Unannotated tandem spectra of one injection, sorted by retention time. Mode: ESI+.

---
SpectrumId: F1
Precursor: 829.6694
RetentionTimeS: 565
m_z: [113.0571,184.0748,248.1830,311.2527,359.0394,426.3344,427.2462,427.3360,428.3399,429.2487,540.3733,575.4818,646.5706,667.0031,747.0452,800.4254,825.6461,826.5452,829.6793]
rel: [31,128,31,42,33,999,34,478,88,22,32,25,21,34,40,21,26,25,58]

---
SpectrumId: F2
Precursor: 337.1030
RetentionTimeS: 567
m_z: [107.0860,135.1222,149.0223,183.1390,220.1778,265.2415,281.2400,291.3314,319.2953,321.2884,335.1697,335.2202,335.2562,335.2837,337.1057]
rel: [70,66,184,56,77,69,94,71,55,47,138,52,76,49,999]

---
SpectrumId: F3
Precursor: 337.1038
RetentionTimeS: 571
m_z: [289.2579,293.1681,319.2963,335.1866,335.2481,335.2709,337.1041]
rel: [42,77,57,83,44,77,999]

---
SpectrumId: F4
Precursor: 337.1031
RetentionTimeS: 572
m_z: [109.1019,135.1188,137.1375,140.1115,276.2301,279.2319,293.1712,299.1581,299.2359,319.1898,319.2932,321.2228,321.3104,335.1737,335.2144,335.2629,335.2944,335.3545,337.1034]
rel: [77,122,88,62,55,95,57,58,60,60,87,51,64,131,49,64,249,66,999]

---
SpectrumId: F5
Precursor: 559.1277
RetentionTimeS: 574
m_z: [98.0562,143.0959,223.0627,224.0689,225.0589,227.0368,267.0079,283.0484,287.0099,295.1776,297.2173,297.2484,301.0584,307.2578,309.2762,311.2538,337.2794,355.0669,357.0678,358.0718,371.1048,372.0978,373.0967,374.0941,376.0916,494.8296,551.3762,559.1293]
rel: [53,44,66,42,63,73,46,41,42,44,50,38,80,36,44,76,34,37,104,38,61,96,105,95,38,50,53,999]

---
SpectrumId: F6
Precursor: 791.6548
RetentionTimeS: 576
m_z: [150.0697,168.0779,169.0853,184.0743,185.0772,186.0816,221.1726,321.2843,430.2890,437.2818,463.2997,605.5371,605.5828,606.5692,618.5316,651.6157,722.4935,788.6047,789.6468,791.6556]
rel: [28,93,60,999,62,35,31,33,24,34,44,31,34,25,23,26,23,33,65,68]

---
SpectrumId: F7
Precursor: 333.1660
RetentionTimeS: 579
m_z: [91.0567,149.0586,152.0560,163.1534,221.1972,247.7262,273.2142,288.1494,295.1952,317.2939,331.2148,331.2583,333.1682]
rel: [50,65,50,33,59,53,34,51,35,74,71,146,999]

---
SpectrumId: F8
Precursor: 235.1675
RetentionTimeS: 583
m_z: [97.0655,125.0874,135.0822,149.1245,179.1044,181.1597,188.1239,205.1233,219.2095,233.0736,233.1945,235.1694]
rel: [188,195,138,172,148,158,131,135,175,195,282,999]

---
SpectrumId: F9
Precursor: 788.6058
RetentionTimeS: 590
m_z: [104.1065,124.9993,150.0689,151.1306,168.0796,183.9570,184.0741,185.0821,213.1786,393.2916,435.2225,502.2908,589.5424,605.5513,605.5969,606.6121,640.5129,693.9861,717.4440,771.5764,774.5439,786.5455,786.6182,788.6078]
rel: [78,41,34,48,110,51,999,87,46,35,53,32,31,59,73,36,51,39,46,56,32,57,129,89]

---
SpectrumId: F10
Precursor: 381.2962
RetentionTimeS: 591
m_z: [147.0869,184.0745,323.2242,338.3402,363.2988,364.3070,379.2747,381.2965]
rel: [99,108,50,115,47,54,72,999]

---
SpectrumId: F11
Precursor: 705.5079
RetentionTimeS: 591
m_z: [184.0743,185.0697,311.2614,338.1019,349.1707,363.2456,393.2897,423.3281,563.5105,684.3376,703.5632,705.5093]
rel: [348,59,112,53,104,57,53,53,133,77,130,999]

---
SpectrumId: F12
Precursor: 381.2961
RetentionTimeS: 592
m_z: [184.0731,229.7738,247.2444,265.2551,379.1730,379.2504,379.2787,381.2985]
rel: [84,65,52,45,44,36,46,999]

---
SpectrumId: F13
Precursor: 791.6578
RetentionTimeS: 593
m_z: [125.0005,168.0797,184.0736,185.0751,186.0816,382.3050,415.3035,421.2507,435.2191,436.2214,437.3388,476.2896,605.5799,651.5328,653.5387,788.5146,788.5552,788.6932,789.6296,791.6636]
rel: [25,62,999,55,43,28,29,21,125,53,22,38,49,31,31,21,29,32,49,52]

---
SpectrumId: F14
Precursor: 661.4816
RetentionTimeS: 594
m_z: [184.0743,185.0725,213.1087,296.2368,297.2374,301.0742,301.1408,301.2531,302.1451,307.1985,307.2523,311.2518,333.1621,341.2160,362.3374,381.2978,382.3045,383.3045,385.2361,386.2436,659.3751,659.4430,661.4844]
rel: [148,75,75,82,63,55,120,62,60,68,65,119,63,79,75,115,158,62,97,84,58,93,999]

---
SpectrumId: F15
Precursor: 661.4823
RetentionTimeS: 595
m_z: [184.0731,291.2690,301.1365,333.1685,337.1109,381.3092,381.9905,382.2979,383.3019,385.2346,561.4993,561.5266,659.4363,661.4862]
rel: [102,38,63,92,73,92,44,34,34,101,30,54,41,999]

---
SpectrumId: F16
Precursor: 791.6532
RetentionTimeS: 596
m_z: [122.0341,124.9994,126.0097,145.9913,166.0558,168.0788,184.0736,185.0782,211.1531,257.0779,287.1437,328.7310,479.2812,503.3381,508.3280,604.5295,605.5584,605.5809,651.5310,788.6162,789.6645]
rel: [27,22,25,25,27,81,999,56,26,29,25,24,32,25,25,52,39,32,31,20,28]

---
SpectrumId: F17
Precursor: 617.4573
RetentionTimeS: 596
m_z: [145.1011,184.0671,279.2752,305.1717,305.2450,325.2841,333.1637,337.1011,365.1383,365.2491,381.2954,385.2321,529.3530,615.4011,617.4576]
rel: [53,52,78,82,47,42,59,200,37,42,35,58,54,98,999]

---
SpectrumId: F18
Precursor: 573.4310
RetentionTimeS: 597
m_z: [101.0386,117.0892,181.1190,185.0576,231.1320,245.0784,333.1550,337.1022,347.2102,573.4295]
rel: [84,91,88,129,84,110,54,67,57,999]

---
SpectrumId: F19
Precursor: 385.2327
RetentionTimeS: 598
m_z: [131.0876,169.0945,184.0728,345.2809,367.3190,382.3055,383.2774,385.2355]
rel: [93,54,128,55,70,87,109,999]

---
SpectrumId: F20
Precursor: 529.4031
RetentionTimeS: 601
m_z: [133.0619,185.0830,225.0800,281.1410,282.1400,355.2110,527.3699,529.4083]
rel: [62,89,32,34,29,69,31,999]

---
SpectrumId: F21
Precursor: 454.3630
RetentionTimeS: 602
m_z: [246.1916,265.1175,443.8151,451.2557,454.3652]
rel: [66,55,72,57,999]

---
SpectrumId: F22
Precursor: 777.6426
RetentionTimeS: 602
m_z: [124.9984,150.0677,168.0785,169.0800,184.0749,185.0791,204.0898,243.1275,359.2534,414.2691,500.2701,591.5543,774.5923,775.4553,775.6478,777.6479]
rel: [70,39,339,45,999,38,29,48,23,24,22,42,31,21,30,316]

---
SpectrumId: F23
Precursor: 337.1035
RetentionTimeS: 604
m_z: [107.0878,109.0968,123.1126,205.0566,279.2716,280.2738,293.1730,301.2866,319.2965,320.3003,335.1341,335.1832,335.2292,335.3102,337.1042]
rel: [55,110,55,71,49,54,48,46,93,106,72,78,56,63,999]

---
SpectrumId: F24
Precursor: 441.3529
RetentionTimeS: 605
m_z: [399.2558,421.8629,438.4938,441.3559]
rel: [43,57,75,999]

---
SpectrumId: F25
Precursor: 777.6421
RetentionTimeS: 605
m_z: [81.0753,125.0008,150.0697,168.0777,184.0737,185.0737,359.2521,385.2571,411.2904,423.3102,577.3829,589.5557,590.5469,591.5764,774.5059,774.6386,775.6294,777.6523]
rel: [30,25,69,316,999,23,34,23,27,34,22,39,24,36,41,32,25,159]

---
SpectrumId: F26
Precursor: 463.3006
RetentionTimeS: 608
m_z: [127.0724,160.0727,186.0910,210.1847,229.1589,351.1768,409.3372,452.8853,461.3278,463.3012]
rel: [66,76,99,72,72,49,59,75,48,999]

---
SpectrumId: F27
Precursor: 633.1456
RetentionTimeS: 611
m_z: [218.9784,223.0636,227.0322,227.0678,227.1884,285.0057,293.1785,299.0675,300.2104,301.0635,338.0968,355.0645,356.0769,357.0681,360.0352,371.1034,372.1010,373.1034,383.2632,412.2329,419.3133,447.3163,448.1254,629.6164,630.3840,631.3918,631.4337,633.1498]
rel: [77,97,66,95,78,78,64,91,77,134,93,64,77,187,125,99,141,157,79,87,82,89,87,103,82,126,128,999]

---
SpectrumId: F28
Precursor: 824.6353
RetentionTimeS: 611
m_z: [104.1023,168.1028,184.0734,185.0757,186.0816,359.2606,419.3052,575.4883,643.5397,644.5924,646.5663,814.4325,820.5941,820.6320,821.6093,821.6797,822.6672,822.7698,824.6278]
rel: [70,70,999,160,99,68,73,77,57,48,73,70,67,51,63,277,217,73,99]

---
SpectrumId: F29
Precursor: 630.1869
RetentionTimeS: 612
m_z: [167.0550,207.0369,208.0336,209.0246,223.0641,224.0666,225.0434,266.9998,285.0094,297.0828,299.0631,300.0613,301.0630,337.1011,341.0195,355.0702,356.0687,357.0695,358.0644,359.0275,371.1015,372.1025,373.0976,374.1010,429.0911,445.1184,446.1196,447.1167]
rel: [79,106,64,79,467,82,253,164,286,102,200,70,76,73,70,300,227,102,70,169,999,386,224,76,72,243,65,118]

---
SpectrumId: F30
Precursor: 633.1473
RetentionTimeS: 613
m_z: [208.0326,223.0685,225.0472,226.0493,227.0372,248.1275,266.9968,268.9960,281.0492,285.0108,286.0134,287.0103,293.1723,299.0639,301.0587,302.0626,356.0716,357.0686,358.0583,359.0647,371.1038,372.0999,373.1010,374.1003,447.1205,545.4073,546.4016,633.1504]
rel: [43,92,71,37,67,40,46,34,58,69,46,57,39,58,62,54,41,74,36,39,77,86,66,47,45,42,40,999]

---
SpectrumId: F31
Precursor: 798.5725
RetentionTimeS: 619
m_z: [168.0795,184.0746,185.0779,186.0786,203.1771,226.0208,381.2916,400.9482,477.3161,478.3096,533.6085,549.4919,611.5342,612.5776,613.5555,614.5392,616.5687,618.5269,794.6051,795.6035,795.6535,796.6046,798.5657]
rel: [60,999,201,105,75,79,107,88,126,96,86,66,82,83,160,159,56,130,149,178,60,204,94]

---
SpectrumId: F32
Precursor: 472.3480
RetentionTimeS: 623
m_z: [107.0496,125.0613,136.0450,153.0550,154.0580,171.0663,172.0692,283.1845,284.1893,472.3418]
rel: [102,212,50,649,73,999,51,179,102,215]

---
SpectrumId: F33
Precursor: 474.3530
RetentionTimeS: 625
m_z: [97.0682,153.0553,171.0676,225.1277,271.1431,283.1986,362.2248,393.2716,443.3568,472.3371,474.3558]
rel: [48,61,164,52,52,37,34,56,39,64,999]

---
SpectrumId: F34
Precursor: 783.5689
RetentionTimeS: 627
m_z: [46.9568,171.0082,184.0730,185.0748,239.7286,301.1418,339.9455,359.2558,361.2730,391.2815,391.3209,392.6859,393.2979,394.3018,394.7052,395.3063,413.2679,414.2699,415.2595,474.3549,502.2982,752.5597,753.6938,780.1351,780.6091,781.5026,781.5960,783.5800]
rel: [26,26,495,46,28,110,26,36,32,121,44,24,999,320,31,32,608,139,26,42,33,30,26,29,77,25,39,32]

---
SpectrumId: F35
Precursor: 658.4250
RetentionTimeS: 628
m_z: [228.1431,230.1612,246.1502,265.1822,271.1912,274.1481,292.1539,293.1589,301.2178,310.1714,314.1311,374.1601,375.1619,383.2538,413.2667,414.2825,426.2596,427.2639,486.2849,521.4952,538.3782,539.3904,546.3096,598.4169,599.4007,600.4092,655.4554,658.4294]
rel: [145,56,327,52,130,181,142,88,61,120,69,69,129,56,70,54,62,67,185,108,71,74,117,138,59,67,60,999]

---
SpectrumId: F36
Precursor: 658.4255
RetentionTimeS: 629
m_z: [125.9742,147.0821,201.1291,219.1368,228.1386,229.1229,246.1500,247.1527,256.1320,274.1412,292.1531,310.1688,311.1702,374.1616,403.2084,413.2626,421.1846,426.2675,486.2834,488.2927,538.3891,546.2967,561.5215,598.4188,599.4092,655.4800,656.5043,658.4276]
rel: [38,58,53,68,88,55,171,51,111,74,153,48,42,48,61,61,41,118,158,37,73,83,41,123,84,44,40,999]

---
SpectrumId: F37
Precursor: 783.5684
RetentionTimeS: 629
m_z: [171.0038,184.0741,185.0780,279.1584,301.1398,302.1478,361.2765,391.2825,392.2864,393.2970,394.2999,413.2666,414.2703,415.2725,502.2908,779.6263,781.5839]
rel: [30,288,27,26,160,30,23,605,194,343,86,999,293,50,23,25,20]

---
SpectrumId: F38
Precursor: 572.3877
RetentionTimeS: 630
m_z: [175.1091,177.0939,182.1869,185.1383,193.1212,202.1224,220.1321,228.1442,248.1249,253.1014,266.1407,267.1723,288.1206,289.1224,348.1442,400.2451,413.2648,460.2657,512.3710,513.3756,569.2998,570.3088,572.3940]
rel: [87,46,49,51,42,101,86,33,186,50,85,54,65,66,45,163,32,37,39,35,35,53,999]

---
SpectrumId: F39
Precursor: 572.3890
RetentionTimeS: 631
m_z: [147.1194,174.1308,175.1148,182.2213,193.1222,202.1231,203.1254,214.9361,220.1328,230.1154,231.1205,248.1284,266.1362,267.1372,288.1195,289.1184,317.1706,348.1454,349.1383,400.2449,401.2521,460.2723,461.2693,512.3710,513.3779,563.4026,569.5062,572.3933]
rel: [17,26,31,19,42,88,26,19,47,32,22,66,62,19,63,28,51,36,27,131,26,79,31,85,24,22,23,999]

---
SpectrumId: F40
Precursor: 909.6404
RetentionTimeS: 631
m_z: [184.0737,293.0827,571.7131,572.4048,651.5355,653.5448,905.6126,906.6124,909.6485]
rel: [46,71,70,94,69,77,83,62,999]

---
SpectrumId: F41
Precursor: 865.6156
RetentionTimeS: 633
m_z: [163.1145,184.0747,185.0739,391.2815,572.3930,573.3856,861.6728,862.5309,862.6501,865.6205]
rel: [43,88,33,39,51,33,40,36,38,999]

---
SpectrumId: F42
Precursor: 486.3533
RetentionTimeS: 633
m_z: [169.0993,172.1139,197.2291,202.1259,248.1192,262.1027,263.1066,374.2316,375.2365,376.2322,483.3866,486.3555]
rel: [18,21,11,17,14,36,21,116,26,12,21,999]

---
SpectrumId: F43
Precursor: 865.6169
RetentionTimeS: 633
m_z: [184.0721,231.1598,413.2922,486.3504,559.5200,862.5282,862.6589,863.5931,865.6188]
rel: [80,56,37,39,37,38,41,74,999]

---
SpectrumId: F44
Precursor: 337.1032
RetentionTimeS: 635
m_z: [123.1069,256.2639,262.1772,303.1577,335.1721,335.3012,337.1055]
rel: [64,46,64,65,163,139,999]

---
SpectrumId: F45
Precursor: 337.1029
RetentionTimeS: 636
m_z: [111.0867,123.1203,125.1097,138.1086,224.1292,238.1269,247.2071,256.2650,293.1688,303.3011,319.2973,321.3122,322.3233,335.1222,335.1808,335.2142,335.2602,337.1063]
rel: [76,64,77,98,75,77,75,59,86,59,94,228,58,69,66,49,57,999]

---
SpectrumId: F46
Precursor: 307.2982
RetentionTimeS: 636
m_z: [111.0804,112.0779,305.2093,305.2437,305.3062,307.3005]
rel: [85,52,52,91,161,999]

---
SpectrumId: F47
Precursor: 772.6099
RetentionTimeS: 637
m_z: [125.0007,133.0869,165.8257,167.9221,168.0773,184.0741,185.0784,186.0779,237.1030,354.2329,359.2080,361.2763,413.2623,486.3495,487.3590,589.5628,591.5752,730.5330,755.6065,768.5748,769.4946,769.5919,770.3315,770.4978,772.6176]
rel: [115,123,99,98,225,999,204,111,105,101,67,130,132,75,69,93,190,99,89,81,96,108,69,154,644]

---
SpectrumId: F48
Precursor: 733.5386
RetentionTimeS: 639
m_z: [124.9996,133.0936,147.1186,184.0741,185.0794,217.1049,261.1281,271.0806,325.2756,343.2618,361.2777,365.2632,378.2712,392.2989,395.3307,466.2914,484.2735,591.5443,603.5049,713.5672,730.5529,731.5052,731.5781,733.5447]
rel: [40,43,35,306,35,48,53,45,44,56,73,35,109,36,39,56,51,55,39,40,40,47,104,999]

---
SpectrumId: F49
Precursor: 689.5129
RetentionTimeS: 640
m_z: [184.0735,284.1517,333.1728,364.2615,370.2508,414.2794,547.5144,548.5030,549.4976,550.4952,632.4525,660.4711,685.4651,686.4437,686.5292,687.4521,689.5195]
rel: [63,63,50,33,36,34,27,50,71,26,38,24,24,44,24,25,999]

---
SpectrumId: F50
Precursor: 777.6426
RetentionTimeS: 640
m_z: [125.0009,145.9844,148.0026,150.0669,165.8717,168.0781,184.0739,190.1420,271.1793,312.2975,356.0627,423.3754,441.3657,591.5712,592.5903,626.1183,773.5325,774.5250,774.5947,775.5402,775.6180,777.6475]
rel: [52,69,76,61,69,345,999,73,75,72,63,85,57,161,90,75,98,84,142,146,103,390]

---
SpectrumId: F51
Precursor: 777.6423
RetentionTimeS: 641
m_z: [125.0043,146.9781,168.0798,169.0839,184.0748,185.0790,274.1362,303.2694,359.2510,413.2629,414.2635,429.1985,441.2964,444.3217,591.5540,592.5841,635.5369,637.5510,773.5173,774.5084,774.5630,774.6042,775.5975,777.6480]
rel: [57,92,248,62,999,35,41,46,40,37,37,51,64,35,54,61,39,38,38,37,59,49,46,248]

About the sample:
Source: Tunicata
MS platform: Bruker Maxis qTOF
Preparation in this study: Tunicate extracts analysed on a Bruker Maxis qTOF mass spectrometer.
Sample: material: tunicate extract; method: Bruker Maxis qTOF; setting: South Africa marine collection
Study: South African Tunicate Collection
Accession: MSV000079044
